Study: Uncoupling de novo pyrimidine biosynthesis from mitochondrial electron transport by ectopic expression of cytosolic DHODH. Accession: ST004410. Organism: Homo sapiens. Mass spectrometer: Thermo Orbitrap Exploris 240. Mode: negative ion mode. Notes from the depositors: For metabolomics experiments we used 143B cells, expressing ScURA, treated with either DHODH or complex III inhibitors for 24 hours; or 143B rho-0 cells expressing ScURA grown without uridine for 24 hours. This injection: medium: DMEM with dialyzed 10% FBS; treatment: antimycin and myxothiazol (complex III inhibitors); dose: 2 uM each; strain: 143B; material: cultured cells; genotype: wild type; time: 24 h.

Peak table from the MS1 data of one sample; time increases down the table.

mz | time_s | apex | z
71.014 | 441 | 2.1e6 | -
145.062 | 441 | 1.7e6 | -
253.217 | 441 | 6.5e5 | -
60.986 | 441 | 5.0e5 | -
417.187 | 441 | 3.2e5 | -
226.865 | 441 | 3.1e5 | -
271.004 | 441 | 2.2e5 | -
421.586 | 441 | 2.1e5 | -
439.068 | 441 | 2.1e5 | -
277.051 | 441 | 1.7e5 | -
283.191 | 441 | 1.4e5 | -
381.109 | 442 | 1.6e6 | -
166.054 | 442 | 6.2e5 | -
304.071 | 442 | 6.2e5 | -
436.158 | 442 | 5.8e5 | -
171.139 | 442 | 5.0e5 | -
281.249 | 442 | 4.5e5 | -
275.054 | 442 | 4.5e5 | -
165.019 | 442 | 3.9e5 | -
128.997 | 442 | 1.6e5 | -
95.014 | 442 | 1.4e5 | -
282.065 | 443 | 5.5e5 | -
188.068 | 443 | 3.7e5 | -
126.003 | 443 | 2.5e5 | -
168.043 | 443 | 1.9e5 | -
335.095 | 443 | 1.8e5 | -
382.047 | 443 | 1.7e5 | -
149.046 | 443 | 1.5e5 | -
131.071 | 443 | 1.4e5 | -
101.024 | 444 | 1.6e6 | -
383.099 | 444 | 3.1e5 | -
285.271 | 444 | 3.1e5 | -
131.046 | 444 | 2.9e5 | -
87.045 | 444 | 2.5e5 | -
787.117 | 444 | 2.2e5 | -
114.056 | 444 | 1.7e5 | -
431.091 | 445 | 1.4e6 | 1
113.024 | 445 | 1.4e6 | -
402.164 | 445 | 9.9e5 | -
161.046 | 445 | 8.4e5 | -
119.035 | 445 | 6.4e5 | -
359.119 | 445 | 5.6e5 | -
203.020 | 445 | 5.2e5 | -
698.078 | 445 | 4.5e5 | -
277.033 | 445 | 3.9e5 | -
249.109 | 445 | 3.1e5 | -
293.176 | 445 | 1.5e5 | -
309.109 | 445 | 1.5e5 | -
330.131 | 445 | 1.4e5 | -
112.040 | 445 | 1.4e5 | -
367.105 | 445 | 2.1e6 | -
243.027 | 445 | 8.7e5 | -
174.957 | 445 | 6.8e5 | -
143.035 | 445 | 5.8e5 | -
563.179 | 445 | 4.1e5 | -
686.099 | 445 | 3.9e5 | 1
278.981 | 445 | 2.9e5 | -
674.100 | 445 | 2.4e5 | -
83.014 | 445 | 1.9e5 | -
227.165 | 445 | 1.5e5 | -
377.085 | 445 | 1.4e5 | -
75.009 | 446 | 1.4e6 | -
115.040 | 446 | 5.8e5 | -
842.165 | 446 | 4.9e5 | 1
830.152 | 446 | 3.2e5 | -
457.167 | 446 | 2.8e5 | -
496.109 | 446 | 2.3e5 | -
76.519 | 446 | 2.2e5 | -
346.055 | 446 | 2.2e5 | -
205.017 | 446 | 2.0e5 | -
720.060 | 446 | 1.6e5 | -
199.170 | 447 | 6.8e5 | -
171.103 | 447 | 6.0e5 | -
331.555 | 447 | 5.9e5 | -
157.087 | 447 | 4.5e5 | -
143.071 | 447 | 3.7e5 | -
257.078 | 447 | 2.9e5 | -
170.997 | 447 | 2.8e5 | -
174.052 | 447 | 2.3e5 | -
367.111 | 447 | 1.7e5 | -
73.791 | 447 | 1.6e5 | -
242.052 | 448 | 6.2e5 | -
227.202 | 448 | 5.8e5 | -
306.064 | 448 | 4.4e5 | -
385.146 | 448 | 3.8e5 | -
508.121 | 448 | 2.0e5 | -
249.055 | 448 | 2.0e5 | -
115.076 | 448 | 1.3e5 | -
71.014 | 449 | 2.0e6 | -
306.087 | 449 | 6.5e5 | -
433.103 | 449 | 4.6e5 | -
255.242 | 449 | 2.5e5 | -
199.000 | 449 | 1.2e5 | -
613.160 | 450 | 1.9e6 | 1
99.009 | 450 | 2.8e5 | -
60.009 | 450 | 2.4e5 | -
213.186 | 450 | 2.3e5 | -
325.119 | 450 | 2.2e5 | -
184.961 | 450 | 1.7e5 | -
199.098 | 450 | 1.5e5 | -
